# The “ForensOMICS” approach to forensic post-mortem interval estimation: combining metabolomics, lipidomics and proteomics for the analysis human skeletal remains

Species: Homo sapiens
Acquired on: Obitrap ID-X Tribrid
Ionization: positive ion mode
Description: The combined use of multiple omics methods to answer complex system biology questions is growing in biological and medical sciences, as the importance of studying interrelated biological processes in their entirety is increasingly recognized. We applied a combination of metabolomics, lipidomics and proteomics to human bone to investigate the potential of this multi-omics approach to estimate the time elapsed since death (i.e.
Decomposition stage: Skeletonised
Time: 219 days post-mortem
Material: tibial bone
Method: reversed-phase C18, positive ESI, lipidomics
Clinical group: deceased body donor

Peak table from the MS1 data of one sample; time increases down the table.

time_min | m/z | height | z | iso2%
10.27 | 708.628 | 2.8e5 | - | -
10.27 | 504.701 | 1.7e5 | - | -
10.28 | 646.610 | 2.5e5 | - | -
10.28 | 383.331 | 2.1e5 | - | -
10.30 | 771.595 | 2.3e5 | - | -
10.30 | 514.376 | 1.7e5 | - | -
10.30 | 835.619 | 1.7e5 | - | -
10.31 | 879.686 | 2.7e5 | 1 | -
10.32 | 924.742 | 6.6e5 | 1 | 29
10.32 | 861.671 | 6.5e5 | 1 | -
10.32 | 859.102 | 1.9e5 | - | -
10.32 | 888.611 | 1.6e5 | - | -
10.32 | 720.686 | 1.6e5 | 1 | -
10.33 | 554.392 | 2.1e5 | - | -
10.33 | 378.331 | 1.9e5 | - | -
10.33 | 583.743 | 1.7e5 | - | -
10.33 | 620.576 | 1.7e5 | 1 | -
10.36 | 674.501 | 1.7e5 | - | -
10.36 | 549.506 | 1.6e5 | - | -
10.37 | 836.653 | 4.3e5 | 1 | -
10.37 | 855.721 | 3.1e5 | 1 | -
10.37 | 664.660 | 2.5e5 | - | -
10.37 | 864.686 | 2.4e5 | - | -
10.37 | 940.795 | 1.7e5 | - | -
10.38 | 785.622 | 6.8e5 | 1 | -
10.38 | 825.583 | 4.5e5 | 1 | 46
10.38 | 873.732 | 4.5e5 | 1 | -
10.38 | 892.744 | 2.7e5 | - | -
10.38 | 582.560 | 2.4e5 | - | -
10.38 | 881.115 | 2.1e5 | - | -
10.38 | 994.749 | 2.0e5 | - | -
10.38 | 866.774 | 1.7e5 | - | -
10.39 | 913.723 | 2.5e5 | 1 | -
10.40 | 519.376 | 3.5e5 | - | -
10.41 | 829.706 | 8.1e5 | 1 | 20
10.41 | 638.644 | 6.4e5 | - | -
10.41 | 891.742 | 5.0e5 | - | -
10.41 | 373.368 | 3.5e5 | - | -
10.41 | 658.649 | 3.5e5 | 1 | -
10.42 | 734.644 | 6.8e5 | 1 | -
10.42 | 682.670 | 6.8e5 | 1 | -
10.42 | 892.777 | 6.7e5 | 1 | -
10.42 | 668.654 | 4.9e5 | - | -
10.42 | 698.641 | 3.1e5 | - | -
10.42 | 888.611 | 1.8e5 | - | -
10.43 | 760.648 | 5.4e5 | 1 | -
10.43 | 908.769 | 2.1e5 | - | -
10.43 | 865.766 | 1.9e5 | - | -
10.43 | 649.638 | 1.7e5 | - | -
10.43 | 777.575 | 1.7e5 | - | -
10.44 | 589.553 | 1.9e5 | - | -
10.44 | 711.568 | 1.9e5 | - | -
10.44 | 747.657 | 1.7e5 | - | -
10.45 | 689.641 | 3.0e5 | - | -
10.45 | 671.575 | 2.9e5 | 1 | -
10.45 | 429.373 | 1.9e5 | - | -
10.45 | 924.639 | 1.8e5 | - | -
10.45 | 743.632 | 1.7e5 | - | -
10.46 | 679.565 | 3.0e5 | 1 | -
10.46 | 706.612 | 2.2e5 | - | -
10.46 | 920.309 | 1.8e5 | - | -
10.46 | 771.594 | 7.4e5 | - | -
10.46 | 680.654 | 3.8e5 | - | -
10.46 | 758.667 | 2.3e5 | - | -
10.46 | 785.690 | 2.2e5 | 1 | -
10.46 | 784.498 | 2.1e5 | - | -
10.46 | 821.646 | 2.1e5 | 1 | -
10.46 | 504.367 | 1.8e5 | - | -
10.46 | 779.048 | 1.8e5 | - | -
10.47 | 688.638 | 5.5e5 | - | -
10.47 | 898.725 | 4.8e5 | 1 | 32
10.47 | 853.669 | 2.5e5 | - | -
10.48 | 651.454 | 2.7e5 | - | -
10.48 | 520.487 | 2.0e5 | - | -
10.48 | 837.717 | 1.8e5 | - | -
10.48 | 909.620 | 1.6e5 | - | -
10.49 | 723.582 | 2.0e5 | - | -
10.50 | 891.782 | 4.5e5 | - | -
10.50 | 623.502 | 3.8e5 | 1 | -
10.50 | 589.602 | 3.3e5 | 1 | -
10.50 | 832.758 | 2.9e5 | 1 | -
10.50 | 835.619 | 2.5e5 | - | -
10.50 | 649.582 | 2.3e5 | - | -
10.50 | 1134.857 | 2.3e5 | - | -
10.50 | 725.662 | 2.1e5 | - | -
10.50 | 716.669 | 2.1e5 | - | -
10.50 | 811.706 | 1.9e5 | 1 | -
10.50 | 511.439 | 1.8e5 | - | -
10.51 | 896.819 | 1.6e5 | - | -
10.53 | 682.612 | 6.0e5 | 1 | -
10.53 | 724.659 | 3.2e5 | - | -
10.53 | 753.688 | 1.8e5 | - | -
10.53 | 738.674 | 1.7e5 | - | -
10.53 | 864.761 | 2.8e5 | - | -
10.54 | 638.644 | 8.1e5 | 1 | -
10.54 | 704.542 | 2.6e5 | - | -
10.54 | 969.755 | 2.3e5 | 1 | -
10.54 | 848.688 | 2.2e5 | - | -
10.54 | 824.732 | 1.8e5 | - | -
10.55 | 938.734 | 7.4e5 | - | -
10.55 | 1082.323 | 2.1e5 | 1 | 100
10.55 | 696.591 | 1.9e5 | 1 | -
10.55 | 820.658 | 1.7e5 | - | -
10.56 | 766.727 | 2.6e5 | 1 | -
10.56 | 896.736 | 2.5e5 | - | -
10.56 | 534.503 | 1.7e5 | - | -
10.56 | 558.447 | 1.6e5 | - | -
10.57 | 573.607 | 4.4e5 | 1 | -
10.57 | 886.757 | 2.1e5 | 1 | -
10.57 | 862.747 | 2.0e5 | - | -
10.57 | 895.734 | 1.8e5 | - | -
10.58 | 918.808 | 7.7e5 | - | -
10.58 | 890.777 | 7.3e5 | - | -
10.58 | 944.825 | 6.3e5 | 1 | -
10.58 | 939.738 | 4.4e5 | 1 | -
10.58 | 665.796 | 3.0e5 | - | -
10.58 | 921.748 | 2.9e5 | 1 | -
10.58 | 859.102 | 2.4e5 | - | -
10.59 | 519.711 | 1.8e5 | - | -
10.60 | 678.675 | 2.7e5 | 1 | -
10.60 | 582.560 | 2.6e5 | - | -
10.62 | 785.784 | 1.8e5 | - | -
10.63 | 793.611 | 5.1e5 | - | -
10.63 | 685.553 | 3.5e5 | 1 | -
10.64 | 796.738 | 3.3e5 | 1 | -
10.64 | 832.701 | 2.8e5 | 1 | -
10.64 | 510.033 | 2.1e5 | - | -
10.64 | 680.805 | 2.0e5 | - | -
10.64 | 700.637 | 1.8e5 | - | -
10.64 | 524.415 | 1.8e5 | - | -
10.64 | 575.412 | 1.8e5 | - | -
10.67 | 871.758 | 3.7e5 | - | -
10.67 | 674.641 | 3.5e5 | 1 | -
10.67 | 637.114 | 2.3e5 | - | -
10.67 | 854.696 | 1.9e5 | - | -
10.67 | 612.503 | 1.9e5 | - | -
10.67 | 698.589 | 1.8e5 | - | -
10.67 | 837.732 | 1.6e5 | 1 | -
10.67 | 795.627 | 8.2e5 | 1 | 19
10.67 | 541.450 | 4.0e5 | 1 | -
10.67 | 839.664 | 2.4e5 | - | -
10.68 | 1052.831 | 4.3e5 | 1 | -
10.68 | 520.451 | 3.1e5 | - | -
10.68 | 878.777 | 2.2e5 | - | -
10.68 | 536.403 | 2.2e5 | - | -
10.68 | 1185.846 | 2.1e5 | - | -
10.68 | 484.382 | 1.7e5 | - | -
10.68 | 990.179 | 1.7e5 | - | -
10.69 | 870.755 | 5.7e5 | - | -
10.69 | 822.753 | 4.0e5 | 1 | -
10.69 | 843.695 | 2.4e5 | - | -
10.69 | 726.696 | 2.4e5 | - | -
10.69 | 900.774 | 2.2e5 | - | -
10.69 | 736.659 | 1.8e5 | - | -
10.71 | 829.705 | 1.9e5 | - | -
10.73 | 646.649 | 3.1e5 | - | -
10.73 | 694.670 | 1.7e5 | - | -
10.74 | 686.642 | 2.7e5 | 1 | -
10.75 | 636.780 | 3.3e5 | - | -
10.76 | 914.778 | 3.3e5 | 1 | -
10.76 | 1148.874 | 2.4e5 | 1 | -
10.76 | 519.711 | 2.1e5 | - | -
10.76 | 487.360 | 2.0e5 | - | -
10.76 | 443.336 | 1.9e5 | - | -
10.76 | 994.328 | 1.7e5 | 1 | -
10.77 | 888.763 | 3.0e5 | 1 | -
10.78 | 621.770 | 4.6e5 | - | -
10.78 | 942.810 | 3.5e5 | 1 | -
10.78 | 679.601 | 2.3e5 | 1 | -
10.78 | 531.386 | 2.0e5 | - | -
10.78 | 866.597 | 2.0e5 | - | -
10.78 | 910.123 | 1.8e5 | - | -
10.78 | 674.501 | 1.6e5 | - | -
10.79 | 383.331 | 4.9e5 | 1 | -
10.79 | 586.450 | 1.7e5 | - | -
10.79 | 511.439 | 1.7e5 | - | -
10.80 | 780.743 | 3.5e5 | - | -
10.80 | 891.743 | 2.8e5 | 1 | -
10.80 | 766.728 | 2.0e5 | - | -
10.80 | 895.812 | 1.7e5 | - | -
10.80 | 931.634 | 1.6e5 | - | -
10.81 | 637.114 | 1.7e5 | - | -
10.82 | 680.806 | 1.7e5 | - | -
10.83 | 871.732 | 2.0e5 | - | -
10.84 | 1004.840 | 2.0e5 | 1 | -
10.84 | 504.367 | 1.9e5 | - | -
10.85 | 534.503 | 6.0e5 | 1 | -
10.85 | 894.806 | 4.0e5 | - | -
10.85 | 666.639 | 2.4e5 | - | -
10.85 | 711.698 | 2.3e5 | 1 | -
10.85 | 683.665 | 2.2e5 | 1 | -
10.86 | 792.743 | 6.9e5 | 1 | -
10.86 | 936.799 | 6.2e5 | 1 | -
10.86 | 712.658 | 6.2e5 | 1 | -
10.86 | 921.829 | 5.7e5 | 1 | -
10.86 | 884.773 | 5.5e5 | 1 | -
10.86 | 908.769 | 3.9e5 | 1 | -
10.86 | 1156.343 | 3.3e5 | 1 | 76
10.86 | 369.352 | 2.1e5 | - | -
10.86 | 572.933 | 2.0e5 | - | -
